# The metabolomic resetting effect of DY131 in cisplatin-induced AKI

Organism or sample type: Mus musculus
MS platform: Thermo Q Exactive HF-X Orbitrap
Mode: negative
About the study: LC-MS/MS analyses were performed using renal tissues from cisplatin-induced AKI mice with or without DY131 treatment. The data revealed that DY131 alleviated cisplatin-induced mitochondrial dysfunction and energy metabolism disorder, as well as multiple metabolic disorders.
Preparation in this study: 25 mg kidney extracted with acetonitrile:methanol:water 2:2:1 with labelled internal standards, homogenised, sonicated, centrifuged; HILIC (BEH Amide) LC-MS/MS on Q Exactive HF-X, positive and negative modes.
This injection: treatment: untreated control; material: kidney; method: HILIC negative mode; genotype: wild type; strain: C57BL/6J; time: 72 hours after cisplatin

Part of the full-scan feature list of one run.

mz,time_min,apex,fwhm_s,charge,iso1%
143.034,5.40,4.3e5,7,-,-
296.134,5.40,3.6e5,4,-,-
85.028,5.40,3.0e5,12,-,-
215.032,5.41,2.2e6,6,1,6
242.051,5.41,1.1e6,5,1,6
180.065,5.44,3.1e6,5,-,-
135.029,5.52,1.9e6,5,-,-
114.055,5.54,5.2e6,4,-,-
337.044,5.54,3.2e5,4,-,-
134.046,5.55,2.0e6,4,-,-
212.032,5.55,5.9e5,3,-,-
360.071,5.55,4.6e5,4,-,-
181.071,5.55,3.1e5,4,-,-
142.974,5.60,4.7e5,7,-,-
156.990,5.61,1.2e8,5,1,5
352.945,5.61,1.1e7,5,1,9
254.968,5.61,7.3e6,5,1,7
450.921,5.61,6.7e6,5,1,11
548.899,5.61,3.0e6,5,1,13
646.875,5.61,1.8e6,4,1,17
744.851,5.61,8.5e5,4,-,-
842.832,5.61,5.3e5,4,-,-
746.852,5.61,4.8e5,4,-,-
156.450,5.61,4.0e5,5,-,-
157.533,5.61,3.8e5,5,-,-
506.888,5.61,3.6e5,5,-,-
686.809,5.63,5.2e5,5,-,-
408.911,5.63,5.1e5,5,-,-
310.934,5.63,4.5e5,6,-,-
784.785,5.63,3.3e5,5,-,-
882.764,5.63,2.6e5,5,-,-
181.071,5.66,3.2e5,5,-,-
134.046,5.67,2.0e6,4,-,-
224.165,5.67,4.9e5,5,1,16
244.093,5.67,2.7e5,3,-,-
88.039,5.70,2.5e6,4,-,-
131.045,5.70,1.1e6,4,-,-
135.029,5.83,2.9e6,8,-,-
191.055,5.96,5.4e5,5,1,6
131.034,5.99,8.1e5,6,1,6
193.985,6.00,3.2e5,4,-,-
163.024,6.00,2.8e5,8,-,-
172.024,6.02,2.7e5,4,-,-
108.011,6.07,1.1e6,4,-,-
294.029,6.07,2.6e5,7,1,9
245.043,6.12,1.4e6,5,-,-
135.970,6.13,6.0e5,30,-,-
88.039,6.15,1.3e7,6,-,-
281.107,6.15,3.1e5,4,-,-
513.664,6.15,2.8e5,3,-,-
134.046,6.16,1.4e6,4,-,-
152.043,6.16,3.4e5,3,-,-
212.064,6.18,2.8e6,4,-,-
170.042,6.18,1.9e6,5,-,-
376.071,6.18,5.1e5,4,-,-
112.050,6.18,3.3e5,11,-,-
141.016,6.19,1.3e8,5,1,4
223.019,6.19,1.1e7,5,1,6
305.022,6.19,8.8e6,4,1,8
387.026,6.19,4.8e6,4,1,10
469.028,6.19,2.0e6,4,1,12
551.031,6.19,1.0e6,4,-,-
345.015,6.19,8.8e5,5,-,-
263.012,6.19,7.3e5,5,-,-
427.017,6.19,6.0e5,4,-,-
410.987,6.19,5.4e5,4,-,-
127.000,6.19,5.4e5,5,-,-
633.034,6.19,4.6e5,4,-,-
574.991,6.19,4.1e5,4,-,-
509.021,6.19,3.9e5,4,-,-
492.991,6.19,3.8e5,5,-,-
656.996,6.19,3.6e5,3,-,-
143.990,6.19,3.6e5,4,-,-
246.981,6.19,2.9e5,6,-,-
99.005,6.21,1.2e6,7,-,-
181.009,6.21,9.2e5,6,-,-
122.021,6.21,5.2e5,6,-,-
195.050,6.22,9.3e6,5,1,6
220.118,6.22,1.1e6,4,-,-
146.081,6.22,5.4e5,4,-,-
224.165,6.22,5.0e5,4,-,-
200.053,6.24,3.7e5,6,-,-
118.050,6.25,2.9e6,8,-,-
198.049,6.25,5.6e5,4,-,-
131.034,6.30,4.1e5,5,-,-
165.018,6.36,1.6e6,5,1,8
121.028,6.36,3.7e5,13,-,-
74.024,6.41,2.2e6,6,-,-
156.027,6.41,4.0e5,5,-,-
146.965,6.42,8.1e5,16,-,-
103.002,6.44,2.9e5,27,-,-
167.996,6.50,4.6e5,9,-,-
101.023,6.52,1.4e6,6,-,-
152.985,6.52,6.7e5,4,-,-
161.045,6.55,2.2e6,4,1,6
230.039,6.58,3.8e5,7,-,-
145.061,6.60,1.5e7,6,1,5
127.050,6.60,8.4e5,6,-,-
128.034,6.60,4.9e5,7,-,-
313.112,6.60,4.9e5,6,1,12
